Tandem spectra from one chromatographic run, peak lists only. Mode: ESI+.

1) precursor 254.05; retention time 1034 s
above 30% of base peak: 151.916; 164.094; 185.914; 195.091; 208.021; 209.077; 211.014; 235.048; 236.017; 237.152

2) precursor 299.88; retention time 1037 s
above 30% of base peak: 211.049; 255.148; 271.029
5-30%: 181.090; 225.129; 253.064; 257.143; 267.000; 281.064; 282.096

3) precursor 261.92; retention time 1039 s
above 30% of base peak: 203.071; 229.069; 243.020; 244.104
5-30%: 164.042; 189.083; 200.246; 217.145; 231.272; 244.988

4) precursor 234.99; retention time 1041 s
above 30% of base peak: 163.109; 173.046; 208.057; 216.046; 217.106
5-30%: 179.116; 190.083; 191.196; 192.089; 218.017

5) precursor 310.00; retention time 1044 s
above 30% of base peak: 277.163; 291.118; 292.088
5-30%: 221.212; 249.242; 251.204; 263.100; 265.084; 278.236; 293.151

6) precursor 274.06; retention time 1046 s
above 30% of base peak: 241.072; 255.171; 256.171; 257.136
5-30%: 191.107; 212.202; 215.098; 227.276; 228.988; 243.187

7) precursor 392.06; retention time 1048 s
above 30% of base peak: 148.988; 279.063
5-30%: 167.101

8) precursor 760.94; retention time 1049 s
above 30% of base peak: 478.207; 496.489; 504.390; 505.202; 522.404; 635.386; 727.451; 743.233
5-30%: 575.501; 729.709

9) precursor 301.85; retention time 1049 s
above 30% of base peak: 240.224; 243.243; 245.037; 255.127; 283.135; 284.279
5-30%: 180.981; 241.036; 257.189; 269.183

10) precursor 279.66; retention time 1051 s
above 30% of base peak: 205.043
5-30%: 104.101; 148.938; 221.056; 261.149
below 5%: 233.141

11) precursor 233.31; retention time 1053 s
above 30% of base peak: 85.057; 173.092; 215.044; 216.052
5-30%: 174.191; 186.221; 187.115; 188.223; 189.167; 217.185

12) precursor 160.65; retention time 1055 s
above 30% of base peak: 60.078; 101.061
5-30%: 83.058; 130.112; 143.170
below 5%: 99.937; 102.067; 133.153; 142.120

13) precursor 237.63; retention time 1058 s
above 30% of base peak: 132.940; 136.080; 170.077; 176.926; 192.109; 195.058; 219.004; 220.077; 221.135
5-30%: 191.013

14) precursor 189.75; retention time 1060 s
above 30% of base peak: 144.052; 156.989; 171.084; 172.077
5-30%: 130.091; 142.978; 145.003; 147.105; 161.158; 173.127

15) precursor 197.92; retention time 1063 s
above 30% of base peak: 125.088; 130.976; 165.003; 179.080; 180.035
5-30%: 82.967; 137.092; 153.019; 166.098; 181.121

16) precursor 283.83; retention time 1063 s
above 30% of base peak: 237.093; 239.116; 251.111; 265.200
5-30%: 164.908; 197.080; 223.074; 225.077; 254.929; 266.095

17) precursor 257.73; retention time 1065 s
above 30% of base peak: 197.113; 211.095; 225.143; 239.040
5-30%: 199.161; 213.025; 221.105; 227.077; 229.004; 239.997

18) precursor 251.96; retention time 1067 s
above 30% of base peak: 207.052
5-30%: 191.192; 193.148; 205.031; 208.145; 219.167; 233.096; 234.001
below 5%: 137.010; 223.228

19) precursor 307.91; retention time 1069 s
above 30% of base peak: 125.103; 130.098; 235.071; 249.185; 263.144; 289.150; 290.121
5-30%: 207.189; 269.713; 305.326

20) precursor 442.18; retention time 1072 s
above 30% of base peak: 315.225; 399.258
5-30%: 171.009; 316.212; 409.223; 413.435; 423.432; 424.442
below 5%: 381.379; 425.412

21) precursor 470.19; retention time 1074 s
above 30% of base peak: 329.228; 330.193; 437.394
5-30%: 171.036; 397.236; 401.104; 409.111; 423.374; 451.208; 452.429

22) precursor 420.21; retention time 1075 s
above 30% of base peak: 293.129
5-30%: 294.264; 305.331; 321.285; 333.271; 359.273; 361.288; 373.121; 387.334; 401.159

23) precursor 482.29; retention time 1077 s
above 30% of base peak: 397.315; 406.354; 463.298; 465.288
5-30%: 329.242; 339.158; 365.360; 437.256; 449.261; 464.324

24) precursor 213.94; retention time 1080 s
above 30% of base peak: 153.010; 169.032; 181.054; 195.027
5-30%: 125.084; 126.976; 139.078; 167.125; 183.175; 196.155

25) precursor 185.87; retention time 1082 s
above 30% of base peak: 153.116; 167.030; 167.984
5-30%: 110.990; 125.061; 139.147; 141.044; 154.097; 157.155; 169.063

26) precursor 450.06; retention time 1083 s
above 30% of base peak: 307.131; 337.172; 381.252; 389.173; 391.270; 405.211; 417.326; 418.297; 431.199; 432.377

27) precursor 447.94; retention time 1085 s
above 30% of base peak: 289.023; 305.283; 306.210; 337.323; 387.241; 389.412; 401.089; 402.090; 429.168; 431.123

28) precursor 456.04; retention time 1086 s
above 30% of base peak: 423.308; 424.310
5-30%: 239.097; 315.193; 329.297; 409.163; 410.280; 437.231; 438.270; 440.213

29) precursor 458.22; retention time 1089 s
above 30% of base peak: 313.117; 399.333; 425.308; 439.304; 440.227
5-30%: 315.347; 345.290; 411.306; 413.335; 421.260

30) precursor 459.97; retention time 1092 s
above 30% of base peak: 235.059; 347.062; 401.219; 415.261; 427.302; 441.189
5-30%: 317.173; 399.163; 412.977; 423.149

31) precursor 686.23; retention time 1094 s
above 30% of base peak: 428.463; 639.695; 653.382; 666.678; 667.570; 668.719; 684.606
5-30%: 405.444; 597.611; 625.397

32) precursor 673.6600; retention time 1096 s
above 30% of base peak: 381.329; 503.317; 527.397
5-30%: 315.169; 528.401; 544.081; 613.540; 614.716; 615.451; 655.432

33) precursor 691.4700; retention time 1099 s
above 30% of base peak: 434.340; 463.533; 545.557; 571.600; 572.564; 631.500; 658.538; 659.532; 672.574; 673.598

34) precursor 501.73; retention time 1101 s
above 30% of base peak: 381.370; 443.304; 455.041; 469.462; 482.469; 483.361
5-30%: 354.422; 411.321; 433.158; 459.286

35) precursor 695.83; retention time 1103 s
above 30% of base peak: 525.299; 561.377; 619.495; 637.487; 662.538; 677.448
5-30%: 503.535; 506.418; 566.028; 663.560

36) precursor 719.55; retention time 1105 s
above 30% of base peak: 463.393; 599.522; 659.483; 677.550; 686.438; 687.608
5-30%: 462.437; 531.241; 573.474; 678.560

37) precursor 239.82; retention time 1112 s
above 30% of base peak: 153.021; 195.069
5-30%: 135.047; 166.980; 196.057; 207.023; 221.152
below 5%: 163.051; 208.191; 222.200

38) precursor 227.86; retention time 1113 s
above 30% of base peak: 183.046
5-30%: 140.972; 158.923; 195.098; 209.092
below 5%: 168.986; 181.062

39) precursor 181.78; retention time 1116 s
above 30% of base peak: 123.062; 164.994
5-30%: 124.081; 136.075; 149.021; 163.013; 164.003
below 5%: 135.163

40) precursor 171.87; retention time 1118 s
above 30% of base peak: 109.884; 111.002; 139.149; 153.008; 153.884
5-30%: 67.036; 125.167; 127.028; 143.119; 155.033

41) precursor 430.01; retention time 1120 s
above 30% of base peak: 311.376; 317.158; 339.063; 371.294; 383.079; 385.175; 387.289; 397.252; 411.290; 412.163

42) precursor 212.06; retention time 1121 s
above 30% of base peak: 114.154; 125.129; 151.089; 165.149; 167.003; 179.126; 183.150; 193.091; 194.112; 195.168

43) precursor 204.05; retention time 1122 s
above 30% of base peak: 129.154; 134.944; 159.068; 175.027
5-30%: 157.009; 185.064
below 5%: 160.041; 171.062; 176.149; 186.059

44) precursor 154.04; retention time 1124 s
above 30% of base peak: 69.005; 135.045; 136.036
5-30%: 93.015; 95.068; 111.119; 122.064; 125.077; 126.044; 137.124

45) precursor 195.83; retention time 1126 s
above 30% of base peak: 134.042; 134.964; 148.979; 163.031; 177.056; 178.098
5-30%: 80.914; 121.091; 139.020; 164.048

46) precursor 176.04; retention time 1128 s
above 30% of base peak: 59.978; 115.971; 130.070; 131.031; 147.135; 157.100; 158.131
5-30%: 104.925; 129.015; 159.155

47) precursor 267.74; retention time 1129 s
above 30% of base peak: 181.097; 222.999
5-30%: 163.116; 179.190; 195.142; 209.152; 224.112; 235.025; 249.069; 250.062

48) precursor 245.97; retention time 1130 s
above 30% of base peak: 85.014; 187.111; 227.055
5-30%: 140.979; 176.986; 200.059; 213.102; 215.255; 228.099; 229.077

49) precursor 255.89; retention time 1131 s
above 30% of base peak: 125.075; 164.862; 183.152; 187.028; 209.079; 211.059; 223.034; 227.140; 237.100; 238.054

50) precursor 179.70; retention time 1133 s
above 30% of base peak: 160.976; 162.037
5-30%: 120.146; 132.980; 135.026; 136.985; 138.094; 147.090; 148.052; 163.079

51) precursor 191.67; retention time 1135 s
above 30% of base peak: 173.046; 174.102
5-30%: 122.927; 130.133; 135.013; 145.054; 149.076; 158.972; 163.042; 175.040

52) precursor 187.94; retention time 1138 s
above 30% of base peak: 110.899; 155.033; 169.023
5-30%: 124.127; 125.025; 131.129; 143.016; 159.041; 170.063; 171.167

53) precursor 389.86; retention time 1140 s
above 30% of base peak: 331.216; 343.144; 357.316; 371.107
5-30%: 291.084; 299.255; 329.269; 345.190; 353.084; 372.151

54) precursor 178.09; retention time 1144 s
above 30% of base peak: 148.936; 160.890
5-30%: 62.979; 121.131; 130.929; 132.994; 134.978; 150.092; 159.013; 160.017

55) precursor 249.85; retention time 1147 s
above 30% of base peak: 188.973; 191.066; 203.020; 205.222; 217.084; 231.123; 232.111
5-30%: 136.097; 180.888; 221.141

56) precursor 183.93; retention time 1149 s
above 30% of base peak: 86.077; 125.064; 165.027; 166.110
5-30%: 60.019; 105.014; 123.129; 137.115; 139.092; 151.034

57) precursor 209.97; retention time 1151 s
above 30% of base peak: 110.973; 163.050; 165.040; 177.032; 191.068; 192.069
5-30%: 149.034; 151.112; 173.138; 180.926

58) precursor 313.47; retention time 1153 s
above 30% of base peak: 227.030; 267.061; 269.038; 271.234; 281.134; 295.179
5-30%: 204.910; 222.929; 253.149; 296.097

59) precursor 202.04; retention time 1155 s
above 30% of base peak: 132.979; 141.020; 157.067; 159.024; 175.135; 183.052; 184.109
5-30%: 108.087; 169.097; 185.145

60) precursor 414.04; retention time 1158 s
above 30% of base peak: 301.161
5-30%: 170.962; 189.060; 302.290

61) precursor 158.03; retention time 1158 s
above 30% of base peak: 89.003; 125.029; 139.003
5-30%: 72.050; 90.914; 111.025; 115.076; 128.989; 139.990; 141.164

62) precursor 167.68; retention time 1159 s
above 30% of base peak: 121.120; 135.021; 149.055; 150.010
5-30%: 107.047; 109.075; 123.005; 125.068; 136.059; 139.135

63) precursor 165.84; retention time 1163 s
above 30% of base peak: 120.069
5-30%: 74.962; 121.123; 147.012; 147.995; 149.053

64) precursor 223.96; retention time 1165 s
above 30% of base peak: 176.969; 179.057; 191.104; 206.031
5-30%: 155.063; 163.154; 165.016; 180.032; 205.011; 207.120

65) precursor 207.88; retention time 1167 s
above 30% of base peak: 147.068; 148.084; 163.013; 174.955; 176.078; 189.056; 190.015
5-30%: 131.014; 148.985; 191.097

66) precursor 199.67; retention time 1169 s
above 30% of base peak: 111.140; 130.913; 153.049; 154.976; 167.065; 181.076
5-30%: 163.059; 168.099; 182.159; 183.140

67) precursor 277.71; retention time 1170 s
above 30% of base peak: 147.143; 191.124; 203.084; 205.144; 230.939; 233.210; 245.088; 259.095; 260.198
5-30%: 249.220

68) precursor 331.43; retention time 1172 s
above 30% of base peak: 273.177; 312.188; 313.235
5-30%: 203.095; 240.246; 255.161; 287.249; 288.145; 299.151; 313.998

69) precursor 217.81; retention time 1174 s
above 30% of base peak: 147.168; 155.054; 156.128; 157.059; 159.145; 171.042; 173.066; 199.085; 200.112; 201.076

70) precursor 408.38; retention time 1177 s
above 30% of base peak: 265.163; 293.222; 389.290; 390.229; 391.219
5-30%: 277.222; 294.229; 349.225; 363.213; 375.345

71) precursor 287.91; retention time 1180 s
above 30% of base peak: 143.009; 175.147; 219.049; 241.076; 243.166; 255.134; 257.207; 269.145; 270.102; 271.136

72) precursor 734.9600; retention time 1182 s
above 30% of base peak: 701.551; 702.596; 703.565; 715.849
5-30%: 477.410; 478.346; 615.507; 636.187; 716.737; 717.638

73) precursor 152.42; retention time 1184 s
above 30% of base peak: 109.076; 135.119
5-30%: 56.990; 68.981; 107.068; 108.095; 111.089; 121.074; 125.115; 134.040

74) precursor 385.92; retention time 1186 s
above 30% of base peak: 273.136; 287.264; 325.178; 327.179; 341.230; 353.254; 355.299; 367.117; 368.307; 369.144

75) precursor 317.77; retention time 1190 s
above 30% of base peak: 167.090; 256.279; 271.010; 299.122
5-30%: 228.169; 254.796; 273.159; 280.716; 285.110; 300.261

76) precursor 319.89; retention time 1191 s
above 30% of base peak: 261.011; 287.216; 301.123
5-30%: 207.175; 257.161; 273.031; 275.064; 288.266; 302.064; 310.328

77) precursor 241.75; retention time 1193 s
above 30% of base peak: 153.198; 181.019; 197.055; 209.091; 210.197; 223.077; 224.088
5-30%: 155.055; 195.108; 225.152

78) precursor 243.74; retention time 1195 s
above 30% of base peak: 145.059
5-30%: 126.981; 128.091; 175.063; 197.019; 199.029; 211.193; 225.082; 226.082

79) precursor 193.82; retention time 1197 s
above 30% of base peak: 135.104; 175.146
5-30%: 105.089; 123.137; 133.160; 147.096; 149.098; 161.034; 164.916; 176.055

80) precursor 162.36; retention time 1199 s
above 30% of base peak: 60.023; 103.086; 144.027; 145.161
5-30%: 84.947; 105.088; 112.010; 116.156; 121.053; 130.080

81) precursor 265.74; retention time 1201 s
above 30% of base peak: 167.056; 207.138; 219.162; 221.068; 233.186; 247.020
5-30%: 190.066; 205.140; 248.090; 263.210

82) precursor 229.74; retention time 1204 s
above 30% of base peak: 125.060
5-30%: 110.911; 127.077; 139.058; 183.075; 183.805; 184.964; 197.196; 210.979; 212.250

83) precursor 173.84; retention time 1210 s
above 30% of base peak: 83.049; 85.002; 113.009; 130.997; 143.065; 147.090; 155.034; 156.089
5-30%: 127.054; 141.037

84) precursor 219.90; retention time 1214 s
above 30% of base peak: 141.025; 145.109; 159.046; 172.922; 201.019; 202.105; 203.007
5-30%: 151.019; 189.083; 191.183

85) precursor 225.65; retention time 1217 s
above 30% of base peak: 164.999; 181.150; 193.031; 194.146; 207.119; 208.070
5-30%: 150.111; 167.114; 179.116; 197.086

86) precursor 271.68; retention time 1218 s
above 30% of base peak: 135.044; 203.022; 225.091; 253.057
5-30%: 110.964; 180.955; 211.102; 227.215; 239.144; 254.215

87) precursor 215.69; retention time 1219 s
above 30% of base peak: 127.115; 136.014; 183.026; 197.036
5-30%: 83.992; 141.116; 155.080; 157.175; 171.025; 198.138

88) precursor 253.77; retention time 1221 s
above 30% of base peak: 193.095; 195.163; 207.077; 209.020; 211.077; 221.196; 225.005; 235.089; 236.052; 236.952

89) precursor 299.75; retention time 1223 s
above 30% of base peak: 135.054; 211.058; 253.134; 271.091; 281.117
5-30%: 213.161; 225.116; 255.125; 267.205; 282.235

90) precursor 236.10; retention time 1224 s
above 30% of base peak: 163.016; 179.150; 217.119
5-30%: 132.921; 159.061; 175.116; 177.136; 191.105; 203.109; 219.132

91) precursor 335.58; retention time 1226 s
above 30% of base peak: 277.162; 303.244; 317.184; 318.128
5-30%: 242.264; 266.958; 275.201; 291.156; 299.068; 304.186

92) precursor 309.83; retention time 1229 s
above 30% of base peak: 277.166; 291.199
5-30%: 125.097; 165.072; 221.158; 251.128; 263.206; 265.220; 273.109; 292.139

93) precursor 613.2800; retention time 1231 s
above 30% of base peak: 355.194; 484.189
5-30%: 594.247; 595.196
below 5%: 466.181

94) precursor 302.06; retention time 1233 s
above 30% of base peak: 240.115; 245.152; 255.150; 269.106; 271.242; 283.123; 284.174
5-30%: 241.114; 243.013; 257.052

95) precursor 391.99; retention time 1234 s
above 30% of base peak: 149.120; 279.002
5-30%: 167.067; 260.715
below 5%: 277.153

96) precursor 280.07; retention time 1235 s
above 30% of base peak: 204.903
5-30%: 148.994; 221.007; 261.116
below 5%: 235.193

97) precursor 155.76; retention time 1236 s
above 30% of base peak: 108.997; 109.994; 137.055
5-30%: 93.106; 95.062; 97.102; 111.049; 122.979; 127.012; 138.012

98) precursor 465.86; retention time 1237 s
above 30% of base peak: 323.272; 432.652; 433.359; 447.344; 448.385
5-30%: 187.164; 307.161; 351.264; 381.323; 419.203

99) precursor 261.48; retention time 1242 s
above 30% of base peak: 229.061; 243.046; 244.133
5-30%: 135.026; 189.053; 200.195; 201.163; 203.153; 217.225; 247.133

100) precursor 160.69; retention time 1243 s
above 30% of base peak: 59.974; 101.041; 143.047
5-30%: 83.042; 117.069; 119.140; 128.078; 130.047; 133.016; 142.027

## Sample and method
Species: Mus musculus
Instrument: LTQ FT
Preparation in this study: Tissue sections analysed by nanospray desorption electrospray ionization (nanoDESI) on LTQ FT with data-dependent acquisition; various spray solvents (methanol, acetonitrile, acetone, ethyl acetate) and m/z ranges.
Time: embryonic day 12.5
Material: limb tissue section
Study: mouse embryo tissue section nanoDESI data dependent collection
